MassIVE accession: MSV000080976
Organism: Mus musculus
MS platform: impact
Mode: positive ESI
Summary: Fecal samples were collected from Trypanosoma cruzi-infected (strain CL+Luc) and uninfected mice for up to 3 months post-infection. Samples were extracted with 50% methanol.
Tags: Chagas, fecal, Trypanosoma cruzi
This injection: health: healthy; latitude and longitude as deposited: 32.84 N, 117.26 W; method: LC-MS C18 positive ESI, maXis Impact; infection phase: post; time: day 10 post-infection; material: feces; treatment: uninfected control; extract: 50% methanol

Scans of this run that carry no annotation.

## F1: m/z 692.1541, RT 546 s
mz=87.050 int=38; mz=99.086 int=28; mz=115.081 int=43; mz=117.095 int=100; mz=133.091 int=59; mz=157.126 int=35; mz=175.136 int=84; mz=177.117 int=45; mz=233.178 int=26; mz=389.255 int=25; mz=447.292 int=34; mz=505.335 int=37; mz=563.370 int=28; mz=688.784 int=27

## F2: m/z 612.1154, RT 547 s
mz=115.080 int=33; mz=117.096 int=100; mz=133.090 int=53; mz=157.127 int=43; mz=175.138 int=68; mz=233.178 int=36; mz=349.186 int=43; mz=355.072 int=69; mz=389.252 int=57; mz=407.227 int=42; mz=447.294 int=83; mz=505.335 int=69; mz=563.374 int=47; mz=581.352 int=34

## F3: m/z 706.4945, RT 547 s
mz=87.050 int=19; mz=89.066 int=22; mz=99.086 int=31; mz=115.080 int=24; mz=117.095 int=100; mz=133.090 int=54; mz=144.082 int=20; mz=157.128 int=27; mz=175.136 int=49; mz=177.117 int=37; mz=221.145 int=18; mz=233.179 int=32; mz=447.294 int=27; mz=505.333 int=24

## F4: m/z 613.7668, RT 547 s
mz=99.086 int=48; mz=115.080 int=39; mz=117.096 int=86; mz=133.091 int=56; mz=175.137 int=67; mz=233.179 int=42; mz=331.209 int=39; mz=349.188 int=38; mz=355.070 int=38; mz=389.252 int=75; mz=447.294 int=100; mz=505.334 int=73; mz=563.373 int=47; mz=611.397 int=33

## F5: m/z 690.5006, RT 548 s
mz=87.050 int=36; mz=99.085 int=38; mz=115.080 int=48; mz=117.096 int=100; mz=133.090 int=72; mz=157.127 int=44; mz=175.137 int=79; mz=177.115 int=47; mz=233.178 int=45; mz=447.293 int=38; mz=505.333 int=38; mz=688.110 int=56; mz=688.444 int=76; mz=688.781 int=44

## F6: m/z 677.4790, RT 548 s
mz=87.050 int=24; mz=89.065 int=33; mz=99.086 int=35; mz=115.080 int=31; mz=117.096 int=100; mz=133.091 int=70; mz=157.127 int=34; mz=175.136 int=67; mz=177.116 int=34; mz=233.178 int=42; mz=447.295 int=28; mz=505.338 int=19; mz=565.359 int=21; mz=674.102 int=25

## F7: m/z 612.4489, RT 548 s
mz=117.096 int=100; mz=133.091 int=35; mz=175.138 int=73; mz=233.177 int=36; mz=355.072 int=40; mz=389.252 int=79; mz=418.260 int=37; mz=447.292 int=89; mz=505.333 int=55; mz=523.315 int=33; mz=563.372 int=41; mz=581.350 int=32; mz=610.060 int=76; mz=610.397 int=74

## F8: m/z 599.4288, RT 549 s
mz=87.050 int=31; mz=99.085 int=27; mz=115.080 int=32; mz=117.097 int=100; mz=133.091 int=42; mz=157.127 int=32; mz=175.138 int=49; mz=313.202 int=27; mz=389.254 int=71; mz=447.295 int=63; mz=505.338 int=46; mz=537.322 int=33; mz=563.376 int=49; mz=595.371 int=29

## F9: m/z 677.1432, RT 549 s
mz=87.050 int=43; mz=89.065 int=41; mz=99.086 int=50; mz=108.090 int=27; mz=115.080 int=49; mz=117.096 int=100; mz=133.092 int=73; mz=157.128 int=40; mz=175.137 int=67; mz=177.118 int=51; mz=233.179 int=41; mz=389.253 int=27; mz=447.290 int=32; mz=505.336 int=25

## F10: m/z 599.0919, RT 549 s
mz=87.049 int=36; mz=117.096 int=99; mz=133.090 int=52; mz=175.137 int=75; mz=177.117 int=40; mz=233.179 int=37; mz=313.202 int=41; mz=363.202 int=37; mz=371.243 int=38; mz=389.252 int=74; mz=447.296 int=100; mz=505.338 int=77; mz=563.380 int=55; mz=595.367 int=40

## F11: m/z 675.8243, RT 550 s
mz=87.050 int=34; mz=89.065 int=40; mz=99.084 int=35; mz=108.091 int=24; mz=115.081 int=38; mz=117.096 int=95; mz=133.091 int=62; mz=157.127 int=33; mz=175.137 int=100; mz=177.117 int=37; mz=233.178 int=30; mz=447.293 int=26; mz=505.336 int=25; mz=674.108 int=23

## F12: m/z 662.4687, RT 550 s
mz=87.050 int=26; mz=89.065 int=37; mz=99.086 int=55; mz=115.080 int=38; mz=117.096 int=100; mz=133.091 int=75; mz=157.129 int=34; mz=175.138 int=83; mz=177.118 int=55; mz=233.179 int=30; mz=389.253 int=25; mz=447.293 int=30; mz=639.397 int=28; mz=659.438 int=29

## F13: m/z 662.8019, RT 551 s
mz=87.049 int=29; mz=99.085 int=34; mz=115.081 int=23; mz=117.096 int=100; mz=133.090 int=90; mz=157.126 int=36; mz=175.137 int=75; mz=177.116 int=43; mz=233.179 int=40; mz=389.253 int=32; mz=447.296 int=33; mz=477.300 int=22; mz=563.378 int=33; mz=659.442 int=23

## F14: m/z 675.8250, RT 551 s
mz=87.050 int=26; mz=99.085 int=37; mz=115.081 int=44; mz=117.096 int=100; mz=133.090 int=44; mz=157.127 int=40; mz=175.138 int=68; mz=177.119 int=42; mz=233.181 int=29; mz=389.249 int=34; mz=447.295 int=46; mz=505.335 int=35; mz=563.378 int=27; mz=621.415 int=29

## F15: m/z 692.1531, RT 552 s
mz=115.080 int=27; mz=117.096 int=100; mz=133.091 int=38; mz=157.126 int=27; mz=175.137 int=63; mz=389.255 int=38; mz=447.291 int=35; mz=505.338 int=48; mz=563.378 int=37; mz=583.328 int=29; mz=679.460 int=26; mz=688.446 int=34; mz=688.784 int=65; mz=689.122 int=42

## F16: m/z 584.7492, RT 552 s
mz=87.049 int=37; mz=117.096 int=100; mz=175.138 int=41; mz=233.178 int=41; mz=299.142 int=50; mz=313.204 int=49; mz=331.211 int=43; mz=389.254 int=71; mz=435.259 int=43; mz=447.295 int=74; mz=493.301 int=42; mz=505.335 int=55; mz=551.339 int=36; mz=563.377 int=45

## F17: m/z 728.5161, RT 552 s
mz=99.085 int=31; mz=117.096 int=100; mz=157.107 int=33; mz=157.126 int=42; mz=175.137 int=89; mz=186.128 int=49; mz=233.178 int=38; mz=331.210 int=27; mz=389.253 int=73; mz=447.294 int=95; mz=505.337 int=80; mz=563.375 int=70; mz=621.419 int=60; mz=679.461 int=41

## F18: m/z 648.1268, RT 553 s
mz=87.049 int=25; mz=89.066 int=33; mz=99.086 int=48; mz=115.079 int=48; mz=117.096 int=100; mz=133.090 int=53; mz=157.127 int=39; mz=175.136 int=49; mz=177.115 int=26; mz=233.179 int=29; mz=389.251 int=25; mz=447.292 int=30; mz=505.336 int=27; mz=563.371 int=32

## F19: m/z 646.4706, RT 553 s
mz=87.050 int=33; mz=89.065 int=34; mz=99.085 int=27; mz=115.080 int=46; mz=117.096 int=100; mz=133.090 int=61; mz=144.083 int=27; mz=157.126 int=40; mz=175.137 int=69; mz=177.118 int=30; mz=233.179 int=30; mz=389.251 int=41; mz=447.293 int=31; mz=505.337 int=36

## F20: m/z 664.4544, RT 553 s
mz=99.084 int=47; mz=117.096 int=93; mz=133.091 int=60; mz=157.127 int=40; mz=175.137 int=74; mz=177.118 int=41; mz=233.177 int=45; mz=313.199 int=39; mz=389.254 int=72; mz=447.292 int=100; mz=505.336 int=66; mz=563.379 int=54; mz=611.365 int=39; mz=621.419 int=50

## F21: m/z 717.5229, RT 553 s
mz=99.085 int=30; mz=108.091 int=30; mz=115.079 int=37; mz=117.096 int=100; mz=133.090 int=25; mz=157.127 int=37; mz=175.137 int=80; mz=233.178 int=43; mz=389.255 int=48; mz=447.293 int=56; mz=505.334 int=41; mz=563.378 int=35; mz=621.419 int=30; mz=679.459 int=25

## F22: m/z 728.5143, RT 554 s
mz=99.085 int=28; mz=115.081 int=26; mz=117.096 int=100; mz=157.127 int=29; mz=175.137 int=59; mz=186.128 int=35; mz=233.179 int=39; mz=331.212 int=30; mz=389.253 int=73; mz=447.293 int=78; mz=505.335 int=72; mz=563.377 int=56; mz=621.418 int=55; mz=679.459 int=48

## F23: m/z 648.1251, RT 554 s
mz=99.085 int=27; mz=115.080 int=30; mz=117.095 int=100; mz=133.091 int=39; mz=157.128 int=27; mz=175.137 int=60; mz=177.115 int=30; mz=233.179 int=30; mz=389.252 int=42; mz=393.211 int=26; mz=447.294 int=48; mz=505.334 int=37; mz=563.379 int=39; mz=621.415 int=26

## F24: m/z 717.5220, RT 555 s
mz=87.049 int=20; mz=99.084 int=28; mz=108.091 int=27; mz=115.080 int=32; mz=117.096 int=100; mz=133.091 int=28; mz=157.127 int=26; mz=175.138 int=83; mz=233.179 int=44; mz=389.251 int=50; mz=447.294 int=54; mz=505.336 int=43; mz=563.376 int=35; mz=621.419 int=24

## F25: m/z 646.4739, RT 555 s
mz=87.050 int=26; mz=115.080 int=38; mz=117.095 int=100; mz=133.089 int=54; mz=157.126 int=33; mz=175.137 int=62; mz=233.179 int=30; mz=389.252 int=48; mz=393.213 int=27; mz=447.292 int=61; mz=505.335 int=60; mz=563.378 int=46; mz=567.337 int=25; mz=625.375 int=29

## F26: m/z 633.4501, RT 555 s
mz=89.065 int=35; mz=99.086 int=39; mz=115.080 int=33; mz=117.096 int=100; mz=133.090 int=59; mz=157.128 int=41; mz=175.136 int=71; mz=177.115 int=34; mz=233.179 int=34; mz=389.254 int=48; mz=447.290 int=54; mz=505.339 int=39; mz=563.374 int=39; mz=631.908 int=34

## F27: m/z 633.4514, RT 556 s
mz=87.049 int=53; mz=99.086 int=44; mz=115.080 int=42; mz=117.096 int=100; mz=133.090 int=48; mz=175.137 int=73; mz=177.117 int=32; mz=233.178 int=34; mz=331.213 int=32; mz=389.254 int=57; mz=447.292 int=77; mz=505.334 int=55; mz=563.376 int=51; mz=621.419 int=43

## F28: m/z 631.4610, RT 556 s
mz=87.050 int=42; mz=99.085 int=34; mz=117.095 int=100; mz=133.090 int=47; mz=157.126 int=37; mz=175.137 int=81; mz=233.179 int=42; mz=349.189 int=37; mz=355.073 int=31; mz=389.251 int=66; mz=447.296 int=65; mz=505.330 int=53; mz=563.371 int=51; mz=581.350 int=36

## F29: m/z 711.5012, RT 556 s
mz=87.049 int=24; mz=89.065 int=30; mz=99.086 int=28; mz=115.080 int=34; mz=117.096 int=100; mz=133.090 int=50; mz=157.126 int=28; mz=175.137 int=57; mz=177.115 int=22; mz=233.177 int=33; mz=447.286 int=17; mz=695.453 int=16; mz=708.132 int=25; mz=708.465 int=21

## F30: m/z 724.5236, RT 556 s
mz=99.086 int=26; mz=115.080 int=39; mz=117.096 int=100; mz=133.091 int=29; mz=157.126 int=32; mz=175.138 int=79; mz=233.177 int=48; mz=331.212 int=20; mz=389.252 int=46; mz=447.294 int=52; mz=505.336 int=52; mz=563.380 int=37; mz=621.417 int=42; mz=679.458 int=26
